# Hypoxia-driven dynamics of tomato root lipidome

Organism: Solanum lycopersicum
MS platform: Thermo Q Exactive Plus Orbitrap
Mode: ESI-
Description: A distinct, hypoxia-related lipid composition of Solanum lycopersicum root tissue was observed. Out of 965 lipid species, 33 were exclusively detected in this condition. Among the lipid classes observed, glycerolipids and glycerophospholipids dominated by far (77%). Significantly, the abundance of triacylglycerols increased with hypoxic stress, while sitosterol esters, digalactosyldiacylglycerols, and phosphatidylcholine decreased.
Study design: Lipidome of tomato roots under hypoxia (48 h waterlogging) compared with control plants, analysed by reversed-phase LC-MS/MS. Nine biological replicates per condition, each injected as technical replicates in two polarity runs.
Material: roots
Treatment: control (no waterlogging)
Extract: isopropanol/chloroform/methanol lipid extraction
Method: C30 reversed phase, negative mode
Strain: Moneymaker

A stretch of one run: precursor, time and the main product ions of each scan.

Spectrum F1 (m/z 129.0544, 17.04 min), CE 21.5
       m/e     height
    56.940         18
    57.009         15
    58.089         15
    85.028        100
    99.924         57
   101.023         50
   129.054         37

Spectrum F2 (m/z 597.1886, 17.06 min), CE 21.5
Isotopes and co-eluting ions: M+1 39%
       m/e     height
   100.932         20
   112.984         11
   115.919         54
   158.974        100

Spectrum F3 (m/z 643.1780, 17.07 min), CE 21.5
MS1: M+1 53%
       m/e     height
    68.891         99
   100.932         22
   115.919         49
   158.974        100
   398.841          4

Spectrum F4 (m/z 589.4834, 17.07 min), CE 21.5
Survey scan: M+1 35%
       m/e     height
    70.057          5
    70.061          9
   292.810          2
   463.554          1
   538.944          2
   589.483        100

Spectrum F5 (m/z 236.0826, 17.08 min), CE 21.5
       m/e     height
    51.978         11
    91.930         25
   103.919         28
   174.008         28
   176.024         94
   178.040        100
   186.165         12
   203.941         33
   204.940         17
   236.083         24

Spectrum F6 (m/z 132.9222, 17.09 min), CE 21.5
       m/e     height
   100.932          8
   115.919        100
   116.920          5
   132.922         19

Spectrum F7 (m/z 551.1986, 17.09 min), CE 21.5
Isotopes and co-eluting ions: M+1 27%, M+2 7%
       m/e     height
    68.994         10
   112.984        100

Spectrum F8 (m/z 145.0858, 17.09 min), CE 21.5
       m/e     height
    70.061          6
    99.924          4
   100.932         52
   101.932          6
   115.919        100
   116.919          9

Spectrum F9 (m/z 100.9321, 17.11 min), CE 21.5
       m/e     height
    99.924         34
   100.903          1
   100.925         32
   100.932        100
   100.965          1
   101.023          1

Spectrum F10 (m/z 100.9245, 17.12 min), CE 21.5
       m/e     height
    70.091         11
   100.925        100

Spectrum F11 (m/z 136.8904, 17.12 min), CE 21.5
       m/e     height
    57.927          2
    89.002          2
    93.033         23
    93.044          4
   136.891        100

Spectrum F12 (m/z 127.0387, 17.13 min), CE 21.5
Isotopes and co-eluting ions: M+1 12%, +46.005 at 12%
       m/e     height
    83.049        100
   119.984         17
   127.039         62

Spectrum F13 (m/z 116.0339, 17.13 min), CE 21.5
       m/e     height
    99.924        100
   100.924          5

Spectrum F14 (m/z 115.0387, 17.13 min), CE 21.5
       m/e     height
    68.994         22
    71.083          5
    97.930          8
    99.924        100

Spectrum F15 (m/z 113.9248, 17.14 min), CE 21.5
       m/e     height
    68.994         77
    69.998         67
    97.930         15
   113.925        100

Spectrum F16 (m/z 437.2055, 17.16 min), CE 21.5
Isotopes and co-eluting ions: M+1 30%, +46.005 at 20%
       m/e     height
    68.994          7
    71.080          7
    71.086          7
    71.089          5
   112.984        100

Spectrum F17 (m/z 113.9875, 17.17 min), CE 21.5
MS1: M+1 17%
       m/e     height
    68.994        100
    69.998         91
    97.930         18
   113.987         16

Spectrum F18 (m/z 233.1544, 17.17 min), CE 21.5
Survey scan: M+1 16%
       m/e     height
    83.048          1
   151.020          1
   159.066          2
   188.942          2
   200.939          2
   233.154        100

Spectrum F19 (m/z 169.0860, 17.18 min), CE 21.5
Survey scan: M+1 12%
       m/e     height
    71.049          6
    97.064          8
   125.059          5
   125.096        100
   169.086         36

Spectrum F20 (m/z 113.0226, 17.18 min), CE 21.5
       m/e     height
    68.994        100

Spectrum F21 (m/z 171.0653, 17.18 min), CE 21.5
       m/e     height
   111.080          8
   127.075        100
   127.111         15
   171.066         46

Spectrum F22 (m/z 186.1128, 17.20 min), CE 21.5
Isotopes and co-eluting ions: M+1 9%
       m/e     height
   125.096         64
   127.888          3
   139.889          4
   142.094          3
   142.897         13
   158.892         19
   186.113        100

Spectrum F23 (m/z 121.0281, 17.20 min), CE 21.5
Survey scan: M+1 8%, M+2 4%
       m/e     height
    63.683          2
    70.870          5
    70.874          8
    74.312          2
    94.028          7
    97.269          2
   121.028        100

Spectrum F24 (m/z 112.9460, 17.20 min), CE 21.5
       m/e     height
    68.994        100

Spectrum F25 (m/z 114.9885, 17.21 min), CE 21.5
       m/e     height
    68.994         28
    97.930         11
    99.924        100

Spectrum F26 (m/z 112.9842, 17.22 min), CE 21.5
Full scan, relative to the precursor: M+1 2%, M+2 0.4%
       m/e     height
    68.994        100
   112.984         10

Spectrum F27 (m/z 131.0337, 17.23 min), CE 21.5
       m/e     height
    59.886          6
    69.033          7
    70.935         14
    70.939         17
    78.967          5
    85.064         28
    87.044         65
    98.938          9
    99.924         22
   103.021          6
   113.023          8
   113.925        100
   131.034         24

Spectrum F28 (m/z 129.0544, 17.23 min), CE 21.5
       m/e     height
    65.015         16
    70.099         20
    84.984         28
    85.028         99
    86.060         19
    99.924        100
   101.023         40
   129.054         43

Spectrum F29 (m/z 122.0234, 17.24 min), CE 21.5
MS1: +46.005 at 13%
       m/e     height
    65.923          4
    94.028         30
    95.012          4
   122.023        100

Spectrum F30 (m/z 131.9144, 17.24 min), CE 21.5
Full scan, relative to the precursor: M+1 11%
       m/e     height
    69.878          5
    99.924          7
   100.932          7
   115.919        100
